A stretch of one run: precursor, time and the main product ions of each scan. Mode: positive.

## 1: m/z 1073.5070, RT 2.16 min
|mz|RA|
|-----|-----|
|335.129|14|
|578.256|35|
|579.262|18|
|622.023|12|
|644.007|38|
|665.291|32|
|667.308|13|
|743.350|18|
|830.378|20|
|831.385|26|
|983.704|13|
|1073.509|1000|

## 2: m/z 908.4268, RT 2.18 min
|mz|RA|
|-----|-----|
|179.144|9|
|248.089|19|
|288.907|6|
|335.133|21|
|413.179|66|
|414.180|22|
|500.214|60|
|501.218|19|
|502.222|7|
|578.261|36|
|579.262|19|
|580.256|5|
|665.294|26|
|666.298|21|
|667.308|8|
|743.348|26|
|744.347|10|
|908.428|1000|

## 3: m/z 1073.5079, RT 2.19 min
|mz|RA|
|-----|-----|
|500.210|15|
|578.260|49|
|579.263|22|
|644.009|36|
|665.297|44|
|743.325|14|
|744.334|25|
|830.377|16|
|831.377|16|
|852.053|14|
|890.660|18|
|1073.507|1000|

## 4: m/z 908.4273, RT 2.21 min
|mz|RA|
|-----|-----|
|335.129|26|
|336.127|9|
|413.175|31|
|414.179|14|
|500.213|63|
|501.223|19|
|578.263|44|
|579.271|15|
|622.037|22|
|644.000|15|
|665.296|54|
|666.298|12|
|728.713|9|
|743.347|33|
|744.344|13|
|906.140|9|
|906.422|9|
|908.426|1000|

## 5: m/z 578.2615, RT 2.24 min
|mz|RA|
|-----|-----|
|248.090|86|
|335.127|271|
|336.135|41|
|354.881|46|
|393.122|35|
|413.174|211|
|414.189|75|
|469.379|31|
|578.262|1000|

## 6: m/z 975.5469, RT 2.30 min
|mz|RA|
|-----|-----|
|150.068|109|
|158.060|67|
|209.109|232|
|295.156|87|
|324.145|372|
|325.146|90|
|342.156|379|
|355.179|111|
|386.199|1000|
|387.201|164|
|455.247|487|
|456.250|190|
|499.285|112|
|503.284|107|
|644.015|86|
|681.404|79|
|699.411|130|
|800.457|310|
|801.467|144|
|939.523|69|
|957.540|358|
|958.540|167|

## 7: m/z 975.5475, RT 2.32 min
|mz|RA|
|-----|-----|
|150.068|99|
|158.060|80|
|181.114|113|
|209.111|292|
|274.130|64|
|295.152|78|
|322.199|59|
|324.145|387|
|325.149|88|
|342.156|390|
|386.199|1000|
|387.202|227|
|455.244|552|
|456.248|141|
|503.284|68|
|681.391|64|
|699.413|92|
|800.460|279|
|801.463|160|
|939.522|74|
|957.537|251|
|958.539|168|

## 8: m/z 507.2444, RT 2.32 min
|mz|RA|
|-----|-----|
|150.069|452|
|151.071|49|
|274.131|346|
|275.135|36|
|281.110|47|
|290.118|30|
|312.132|39|
|324.147|50|
|346.160|40|
|347.156|36|
|369.165|33|
|422.168|62|
|426.693|65|
|449.205|72|
|476.220|29|
|477.224|35|
|479.191|80|
|485.230|123|
|485.727|62|
|498.232|88|
|498.739|84|
|507.243|1000|

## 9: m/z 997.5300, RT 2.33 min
|mz|RA|
|-----|-----|
|373.198|8|
|507.232|13|
|507.756|7|
|508.252|14|
|622.029|7|
|644.022|8|
|742.206|7|
|953.502|19|
|954.498|10|
|954.532|12|
|979.513|9|
|993.456|7|
|995.522|10|
|997.529|1000|

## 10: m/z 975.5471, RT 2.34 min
|mz|RA|
|-----|-----|
|150.068|170|
|158.058|66|
|181.112|117|
|209.110|309|
|274.128|76|
|295.153|93|
|324.145|407|
|342.156|371|
|343.163|71|
|386.200|1000|
|387.201|260|
|455.247|528|
|456.250|122|
|499.290|59|
|503.283|68|
|644.010|58|
|699.408|67|
|800.460|235|
|801.463|128|
|939.523|86|
|957.533|287|
|958.541|166|

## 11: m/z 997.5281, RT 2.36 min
|mz|RA|
|-----|-----|
|507.242|29|
|507.753|16|
|644.010|11|
|724.237|13|
|953.504|37|
|954.501|15|
|979.525|16|
|995.525|20|
|997.528|1000|

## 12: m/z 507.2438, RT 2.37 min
|mz|RA|
|-----|-----|
|150.068|625|
|151.072|82|
|230.138|68|
|274.131|262|
|275.135|78|
|324.154|82|
|337.149|78|
|346.163|72|
|346.661|64|
|370.170|79|
|426.688|126|
|440.720|54|
|448.701|114|
|449.201|57|
|476.230|69|
|479.199|60|
|481.201|56|
|485.229|78|
|490.195|64|
|498.236|161|
|499.204|53|
|507.245|1000|

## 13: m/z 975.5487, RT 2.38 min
|mz|RA|
|-----|-----|
|150.068|216|
|158.059|120|
|181.115|143|
|209.110|189|
|274.130|117|
|324.147|475|
|325.147|110|
|342.161|315|
|343.164|108|
|355.182|142|
|386.200|1000|
|387.204|217|
|455.245|472|
|456.255|155|
|503.282|102|
|800.458|309|
|801.455|100|
|939.520|130|
|957.537|296|
|958.531|121|
|971.461|102|
|972.452|306|

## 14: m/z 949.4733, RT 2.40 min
|mz|RA|
|-----|-----|
|120.054|71|
|150.068|302|
|158.940|64|
|167.059|69|
|187.103|113|
|215.101|80|
|243.096|416|
|244.097|91|
|294.129|80|
|295.154|90|
|327.141|67|
|350.194|68|
|395.191|148|
|420.185|1000|
|421.187|371|
|503.219|139|
|537.280|114|
|644.014|165|
|689.350|116|
|931.458|237|
|932.459|181|
|933.469|81|

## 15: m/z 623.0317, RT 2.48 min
|mz|RA|
|-----|-----|
|289.930|42|
|331.943|94|
|333.941|44|
|349.955|38|
|351.951|82|
|352.936|39|
|353.947|39|
|393.963|213|
|395.961|40|
|413.970|109|
|415.966|124|
|455.983|176|
|457.977|60|
|475.989|191|
|477.985|332|
|540.004|852|
|541.006|96|
|558.016|266|
|623.031|1000|

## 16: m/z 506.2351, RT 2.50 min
|mz|RA|
|-----|-----|
|150.068|396|
|151.072|52|
|158.093|47|
|274.130|370|
|275.133|49|
|289.108|48|
|311.120|41|
|345.154|71|
|359.154|36|
|368.157|80|
|368.656|38|
|393.106|62|
|447.695|74|
|448.197|98|
|448.703|39|
|456.701|47|
|484.220|70|
|484.723|57|
|487.157|80|
|497.229|123|
|497.729|69|
|506.236|1000|

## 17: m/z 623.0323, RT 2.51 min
|mz|RA|
|-----|-----|
|269.925|38|
|289.932|63|
|291.926|42|
|331.943|115|
|333.940|36|
|351.951|79|
|353.948|48|
|373.957|41|
|393.963|211|
|413.970|121|
|415.966|127|
|455.983|157|
|457.979|66|
|475.989|220|
|477.986|391|
|478.985|39|
|540.004|944|
|541.007|93|
|558.014|306|
|623.032|1000|

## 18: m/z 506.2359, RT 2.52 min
|mz|RA|
|-----|-----|
|150.069|604|
|241.086|36|
|274.131|248|
|275.133|85|
|311.118|52|
|359.153|49|
|363.155|39|
|368.157|63|
|425.684|51|
|426.194|38|
|447.691|115|
|448.197|106|
|448.692|37|
|449.139|65|
|456.704|51|
|484.224|70|
|487.156|107|
|488.160|56|
|497.232|97|
|497.735|104|
|498.228|39|
|506.235|1000|

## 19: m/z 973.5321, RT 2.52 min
|mz|RA|
|-----|-----|
|150.069|176|
|181.113|133|
|186.093|46|
|209.111|351|
|210.114|48|
|268.116|108|
|274.127|42|
|287.146|57|
|292.154|57|
|295.156|62|
|386.200|1000|
|387.203|281|
|435.218|61|
|453.228|133|
|469.238|88|
|747.397|59|
|770.405|82|
|771.420|64|
|955.521|284|
|956.526|166|
|957.525|49|
|971.456|85|

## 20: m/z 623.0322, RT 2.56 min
|mz|RA|
|-----|-----|
|269.925|41|
|289.931|52|
|290.915|49|
|291.927|41|
|331.944|103|
|351.951|76|
|353.947|37|
|393.964|171|
|413.971|122|
|415.967|106|
|455.983|166|
|457.978|59|
|475.990|175|
|477.985|349|
|540.004|785|
|541.007|93|
|558.015|273|
|623.032|1000|

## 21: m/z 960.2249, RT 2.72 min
|mz|RA|
|-----|-----|
|339.184|620|
|340.184|61|
|341.199|239|
|342.205|53|
|343.214|149|
|357.185|51|
|644.011|1000|
|645.016|125|

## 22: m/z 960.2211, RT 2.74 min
|mz|RA|
|-----|-----|
|226.934|66|
|291.782|52|
|339.184|418|
|340.188|174|
|341.200|400|
|342.205|74|
|343.213|67|
|357.193|80|
|358.193|43|
|644.013|1000|
|645.010|226|
|774.786|38|

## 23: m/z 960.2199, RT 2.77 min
|mz|RA|
|-----|-----|
|339.185|867|
|340.188|228|
|341.200|278|
|342.207|79|
|343.222|58|
|357.197|159|
|358.197|162|
|399.153|53|
|644.013|1000|
|645.023|245|
|783.717|52|
|850.766|57|

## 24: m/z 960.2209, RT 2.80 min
|mz|RA|
|-----|-----|
|226.936|43|
|339.185|826|
|340.188|234|
|341.198|392|
|342.203|56|
|343.216|78|
|357.194|77|
|622.023|48|
|644.010|1000|
|645.010|112|

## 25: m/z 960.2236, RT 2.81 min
|mz|RA|
|-----|-----|
|80.918|51|
|339.183|551|
|340.190|84|
|341.198|312|
|357.194|189|
|483.681|43|
|622.031|47|
|644.013|1000|
|645.019|87|

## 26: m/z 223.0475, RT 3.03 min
|mz|RA|
|-----|-----|
|138.943|138|
|148.994|94|
|150.998|196|
|169.016|138|
|176.964|326|
|190.981|969|
|191.981|145|
|192.978|177|
|207.013|1000|
|208.016|203|
|208.993|760|
|209.997|205|

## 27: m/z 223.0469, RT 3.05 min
|mz|RA|
|-----|-----|
|132.989|39|
|136.984|44|
|141.912|36|
|151.002|101|
|152.997|46|
|169.014|116|
|180.961|52|
|189.002|60|
|190.982|647|
|191.980|64|
|207.015|805|
|208.016|142|
|208.994|1000|
|209.996|175|
|210.991|105|

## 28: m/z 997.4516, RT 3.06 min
|mz|RA|
|-----|-----|
|120.056|74|
|184.033|86|
|215.100|235|
|243.098|517|
|244.103|79|
|250.106|79|
|268.114|156|
|326.138|117|
|329.118|76|
|391.191|147|
|409.202|417|
|410.203|103|
|454.146|1000|
|455.153|227|
|456.148|353|
|457.144|89|
|537.184|102|
|644.023|113|
|839.360|101|
|979.446|338|
|980.448|88|
|981.444|231|

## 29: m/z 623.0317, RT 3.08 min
|mz|RA|
|-----|-----|
|269.923|46|
|287.936|39|
|289.931|68|
|290.915|40|
|331.943|103|
|351.951|89|
|353.947|52|
|373.956|50|
|393.964|183|
|413.969|125|
|415.964|117|
|455.983|197|
|457.979|55|
|475.990|194|
|477.985|312|
|478.981|43|
|540.004|883|
|541.006|94|
|558.016|287|
|623.031|1000|

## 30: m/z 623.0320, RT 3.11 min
|mz|RA|
|-----|-----|
|289.931|50|
|290.914|38|
|291.926|38|
|329.947|47|
|331.943|88|
|351.951|75|
|353.947|41|
|373.957|39|
|393.964|208|
|413.969|123|
|415.965|122|
|455.983|179|
|457.980|42|
|475.990|175|
|477.985|318|
|540.004|884|
|541.006|99|
|558.016|307|
|623.033|1000|

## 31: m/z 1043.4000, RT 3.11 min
|mz|RA|
|-----|-----|
|187.104|123|
|215.100|325|
|227.986|232|
|229.985|144|
|243.098|726|
|244.102|114|
|268.116|328|
|326.138|102|
|373.069|69|
|391.189|84|
|409.204|424|
|410.201|86|
|498.099|1000|
|499.103|279|
|500.096|771|
|501.100|270|
|581.138|77|
|583.134|159|
|1023.389|253|
|1024.391|154|
|1025.392|270|
|1026.388|144|

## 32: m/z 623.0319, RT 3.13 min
|mz|RA|
|-----|-----|
|269.924|41|
|289.930|61|
|290.914|40|
|331.943|100|
|333.940|36|
|351.952|83|
|353.949|38|
|373.956|45|
|393.963|183|
|413.970|105|
|415.965|109|
|455.983|172|
|457.977|50|
|475.989|209|
|477.985|340|
|478.986|40|
|540.004|833|
|541.006|95|
|558.015|267|
|623.031|1000|

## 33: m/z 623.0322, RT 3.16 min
|mz|RA|
|-----|-----|
|125.967|38|
|289.931|54|
|290.917|39|
|331.944|91|
|333.939|38|
|351.952|66|
|353.946|46|
|393.963|176|
|413.971|101|
|415.966|95|
|455.983|162|
|457.979|41|
|475.989|187|
|477.985|316|
|540.004|801|
|541.005|94|
|558.013|264|
|623.032|1000|

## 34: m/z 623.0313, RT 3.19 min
|mz|RA|
|-----|-----|
|287.934|39|
|289.931|71|
|290.915|40|
|291.927|39|
|311.936|43|
|331.944|89|
|333.940|39|
|351.950|92|
|353.945|44|
|393.963|192|
|413.970|148|
|415.966|132|
|455.984|192|
|457.978|56|
|475.989|188|
|477.986|346|
|540.004|950|
|541.007|105|
|558.014|268|
|623.032|1000|

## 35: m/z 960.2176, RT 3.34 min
|mz|RA|
|-----|-----|
|158.934|49|
|339.184|575|
|340.187|163|
|341.200|276|
|622.021|94|
|622.065|54|
|644.008|1000|
|645.013|106|

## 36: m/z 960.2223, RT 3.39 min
|mz|RA|
|-----|-----|
|90.946|78|
|339.184|547|
|340.185|148|
|341.200|192|
|342.206|80|
|343.210|67|
|357.195|100|
|622.035|51|
|644.011|1000|
|645.025|118|
|803.628|51|

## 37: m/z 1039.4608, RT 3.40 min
|mz|RA|
|-----|-----|
|181.114|203|
|209.110|407|
|227.986|119|
|308.149|725|
|309.154|140|
|322.200|92|
|326.161|1000|
|327.163|110|
|439.249|926|
|440.252|227|
|464.113|790|
|465.116|140|
|466.110|753|
|467.115|189|
|777.325|104|
|779.320|100|
|878.368|148|
|880.369|188|
|881.378|99|
|1019.457|182|
|1020.451|97|
|1021.450|198|

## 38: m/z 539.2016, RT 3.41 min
|mz|RA|
|-----|-----|
|227.985|566|
|228.991|79|
|229.985|450|
|304.132|129|
|330.153|93|
|337.108|97|
|338.165|202|
|338.663|93|
|352.047|197|
|352.165|79|
|354.041|227|
|361.167|249|
|361.667|152|
|480.658|85|
|507.218|194|
|516.193|159|
|517.187|139|
|517.691|80|
|529.199|101|
|529.695|95|
|530.197|147|
|539.201|1000|

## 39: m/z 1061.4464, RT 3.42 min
|mz|RA|
|-----|-----|
|644.007|18|
|1017.423|26|
|1059.444|797|
|1061.446|1000|

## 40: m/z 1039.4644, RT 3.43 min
|mz|RA|
|-----|-----|
|167.060|132|
|181.113|217|
|209.111|559|
|227.986|141|
|308.149|1000|
|309.152|138|
|322.201|171|
|326.160|968|
|327.163|279|
|375.070|127|
|393.240|144|
|439.251|813|
|440.250|223|
|464.112|883|
|466.112|806|
|467.114|184|
|777.329|149|
|779.317|137|
|878.365|135|
|880.366|137|
|1019.470|169|
|1021.447|177|

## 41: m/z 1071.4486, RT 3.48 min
|mz|RA|
|-----|-----|
|142.063|121|
|215.102|188|
|227.984|184|
|243.097|392|
|308.149|628|
|309.152|167|
|326.161|958|
|327.165|178|
|439.248|1000|
|440.252|232|
|498.100|700|
|499.100|187|
|500.098|740|
|501.100|200|
|811.313|126|
|813.306|116|
|912.358|200|
|914.355|188|
|1053.436|198|
|1054.437|126|
|1055.437|223|
|1056.442|112|

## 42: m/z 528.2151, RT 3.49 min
|mz|RA|
|-----|-----|
|86.066|179|
|114.065|631|
|142.063|1000|
|170.075|913|
|171.081|217|
|187.104|260|
|215.100|539|
|226.139|291|
|227.986|741|
|229.984|916|
|298.163|393|
|308.149|485|
|326.158|329|
|328.190|260|
|371.720|242|
|373.067|208|
|376.712|565|
|377.213|201|
|385.718|322|
|410.236|197|
|468.257|253|
|512.284|187|

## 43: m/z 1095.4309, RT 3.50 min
|mz|RA|
|-----|-----|
|556.191|28|
|556.695|24|
|1049.405|20|
|1050.396|19|
|1051.397|33|
|1093.431|933|
|1095.430|1000|

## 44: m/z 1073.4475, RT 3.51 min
|mz|RA|
|-----|-----|
|142.064|109|
|215.101|262|
|227.985|169|
|229.983|121|
|243.097|530|
|308.149|768|
|309.152|126|
|326.161|1000|
|327.162|175|
|356.187|116|
|373.068|95|
|439.249|890|
|440.251|206|
|498.098|788|
|499.101|196|
|500.097|682|
|501.101|176|
|811.308|94|
|912.356|127|
|914.351|150|
|1053.437|161|
|1055.438|152|

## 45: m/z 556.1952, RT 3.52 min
|mz|RA|
|-----|-----|
|227.985|541|
|229.983|632|
|282.119|112|
|304.131|102|
|333.144|115|
|355.156|144|
|378.159|151|
|386.031|319|
|388.030|287|
|496.652|88|
|497.659|90|
|507.219|198|
|524.181|108|
|525.174|103|
|533.186|153|
|534.181|111|
|545.238|199|
|546.190|152|
|546.237|85|
|547.188|204|
|547.687|140|
|556.193|1000|

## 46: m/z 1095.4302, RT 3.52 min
|mz|RA|
|-----|-----|
|226.933|24|
|229.984|22|
|339.182|21|
|644.004|36|
|1049.414|45|
|1050.406|23|
|1051.411|42|
|1052.404|26|
|1093.435|977|
|1095.431|1000|

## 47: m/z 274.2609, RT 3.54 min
|mz|RA|
|-----|-----|
|70.032|26|
|84.931|47|
|88.047|118|
|99.960|42|
|102.063|89|
|106.060|144|
|158.906|42|
|162.902|21|
|176.920|30|
|194.927|28|
|224.902|26|
|224.930|20|
|228.941|18|
|230.231|45|
|244.026|18|
|256.249|232|
|257.250|28|
|274.260|1000|

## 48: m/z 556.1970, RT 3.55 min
|mz|RA|
|-----|-----|
|114.063|92|
|227.987|352|
|229.983|304|
|260.103|100|
|347.145|83|
|382.661|119|
|386.028|123|
|387.026|96|
|388.025|311|
|435.126|101|
|476.138|88|
|507.221|102|
|524.159|99|
|525.175|104|
|533.678|80|
|534.180|137|
|545.245|111|
|546.196|92|
|546.686|88|
|547.199|106|
|547.683|121|
|556.194|1000|

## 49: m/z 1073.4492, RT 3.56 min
|mz|RA|
|-----|-----|
|215.102|94|
|227.987|125|
|229.982|94|
|243.098|475|
|282.129|76|
|308.151|563|
|309.154|129|
|326.161|1000|
|327.164|219|
|375.064|76|
|421.242|103|
|439.251|717|
|440.254|231|
|498.101|585|
|499.106|195|
|500.097|631|
|501.100|107|
|912.360|81|
|914.353|115|
|915.361|90|
|1053.433|99|
|1055.432|84|

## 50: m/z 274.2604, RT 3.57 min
|mz|RA|
|-----|-----|
|70.033|18|
|84.931|32|
|85.072|14|
|88.046|97|
|99.958|17|
|102.064|43|
|106.059|93|
|130.979|16|
|135.064|17|
|145.078|17|
|152.927|19|
|158.907|17|
|176.918|17|
|192.891|31|
|202.933|15|
|212.224|17|
|230.232|24|
|250.921|23|
|256.249|196|
|257.254|25|
|270.944|18|
|274.261|1000|

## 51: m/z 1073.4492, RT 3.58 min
|mz|RA|
|-----|-----|
|215.103|234|
|227.992|158|
|243.101|222|
|283.148|104|
|308.148|749|
|309.152|104|
|326.159|741|
|327.164|142|
|375.062|118|
|439.251|1000|
|498.097|679|
|499.105|139|
|500.099|619|
|501.104|335|
|611.182|114|
|811.311|128|
|813.303|114|
|912.347|177|
|914.358|205|
|1053.443|231|
|1055.477|105|
|1057.477|139|

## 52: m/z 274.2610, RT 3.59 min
|mz|RA|
|-----|-----|
|70.033|45|
|84.931|76|
|88.046|103|
|99.959|22|
|102.064|48|
|106.060|82|
|140.894|30|
|176.919|28|
|188.947|17|
|194.931|24|
|214.906|26|
|230.235|35|
|256.249|162|
|257.250|40|
|274.260|1000|

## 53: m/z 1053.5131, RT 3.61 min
|mz|RA|
|-----|-----|
|140.083|115|
|168.082|304|
|184.031|118|
|215.102|123|
|243.098|409|
|308.151|105|
|334.167|963|
|335.169|145|
|352.179|972|
|353.182|171|
|454.150|682|
|455.151|221|
|456.145|267|
|465.266|1000|
|466.270|275|
|567.233|106|
|767.352|142|
|768.362|113|
|1017.489|130|
|1035.506|295|
|1036.498|184|
|1037.505|111|

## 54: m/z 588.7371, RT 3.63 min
|mz|RA|
|-----|-----|
|158.940|48|
|184.033|194|
|185.033|43|
|186.031|100|
|331.129|46|
|342.081|154|
|344.074|78|
|345.128|65|
|354.131|193|
|385.125|48|
|450.656|102|
|451.154|52|
|460.152|47|
|500.182|82|
|500.687|82|
|509.191|1000|
|509.690|545|
|510.193|556|
|510.691|142|
|511.190|91|
|541.201|57|
|588.735|281|

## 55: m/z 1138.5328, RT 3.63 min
|mz|RA|
|-----|-----|
|184.031|177|
|197.109|126|
|215.102|300|
|243.098|514|
|308.143|90|
|309.150|85|
|326.139|105|
|384.203|399|
|385.205|108|
|391.193|239|
|409.198|254|
|454.149|1000|
|455.150|328|
|456.149|332|
|537.187|171|
|539.187|96|
|550.283|319|
|961.419|111|
|1120.525|402|
|1121.531|270|
|1122.516|204|
|1123.537|106|

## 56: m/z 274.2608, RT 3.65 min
|mz|RA|
|-----|-----|
|70.034|42|
|84.931|26|
|88.045|77|
|102.062|45|
|106.058|75|
|158.908|59|
|174.881|35|
|176.918|22|
|188.949|27|
|190.059|21|
|212.899|22|
|214.901|37|
|230.231|63|
|256.250|288|
|258.250|25|
|274.261|1000|

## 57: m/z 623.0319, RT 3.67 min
|mz|RA|
|-----|-----|
|289.932|49|
|291.926|39|
|331.943|99|
|351.950|80|
|353.947|42|
|393.962|183|
|413.971|131|
|415.966|123|
|455.982|160|
|457.979|53|
|475.990|192|
|477.984|348|
|478.985|39|
|540.004|874|
|541.008|112|
|558.014|247|
|623.032|1000|

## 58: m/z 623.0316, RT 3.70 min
|mz|RA|
|-----|-----|
|289.930|40|
|290.915|41|
|331.944|88|
|351.951|54|
|373.956|37|
|393.964|172|
|413.972|114|
|415.966|99|
|455.981|150|
|457.979|56|
|475.990|170|
|477.985|299|
|540.003|808|
|541.006|88|
|558.014|255|
|623.032|1000|

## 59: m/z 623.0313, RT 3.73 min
|mz|RA|
|-----|-----|
|269.923|48|
|289.930|71|
|290.915|37|
|331.945|103|
|351.950|80|
|353.946|37|
|373.954|37|
|393.963|202|
|413.972|135|
|415.966|112|
|455.982|161|
|457.977|68|
|475.989|212|
|477.985|294|
|478.983|41|
|540.004|883|
|541.005|104|
|558.015|293|
|559.021|40|
|623.032|1000|

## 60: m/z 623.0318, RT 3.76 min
|mz|RA|
|-----|-----|
|269.923|44|
|289.930|39|
|331.943|84|
|351.951|68|
|393.963|166|
|413.970|116|
|415.964|98|
|455.982|147|
|457.981|47|
|475.990|173|
|477.986|299|
|478.986|39|
|540.004|778|
|541.010|91|
|558.015|279|
|623.032|1000|

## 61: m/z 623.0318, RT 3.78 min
|mz|RA|
|-----|-----|
|125.967|38|
|289.931|55|
|311.938|38|
|331.945|95|
|351.950|77|
|353.945|48|
|373.954|38|
|393.963|197|
|413.970|120|
|415.967|123|
|455.982|172|
|457.979|52|
|475.989|190|
|477.985|302|
|478.985|48|
|540.005|849|
|541.009|91|
|558.016|291|
|623.032|1000|

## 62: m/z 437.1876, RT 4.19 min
|mz|RA|
|-----|-----|
|178.865|49|
|303.111|62|
|318.862|38|
|419.022|36|
|437.188|1000|

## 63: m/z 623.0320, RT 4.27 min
|mz|RA|
|-----|-----|
|289.931|37|
|290.916|39|
|331.944|99|
|351.950|69|
|393.963|191|
|395.960|38|
|413.972|132|
|415.966|123|
|455.982|185|
|457.981|66|
|475.990|193|
|477.986|346|
|540.004|867|
|541.007|94|
|558.015|298|
|623.032|1000|

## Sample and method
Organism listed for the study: Rivulariaceae
MS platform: maXis
Method: C18 reversed phase LC-MS/MS, maXis Q-TOF, ESI
Dataset: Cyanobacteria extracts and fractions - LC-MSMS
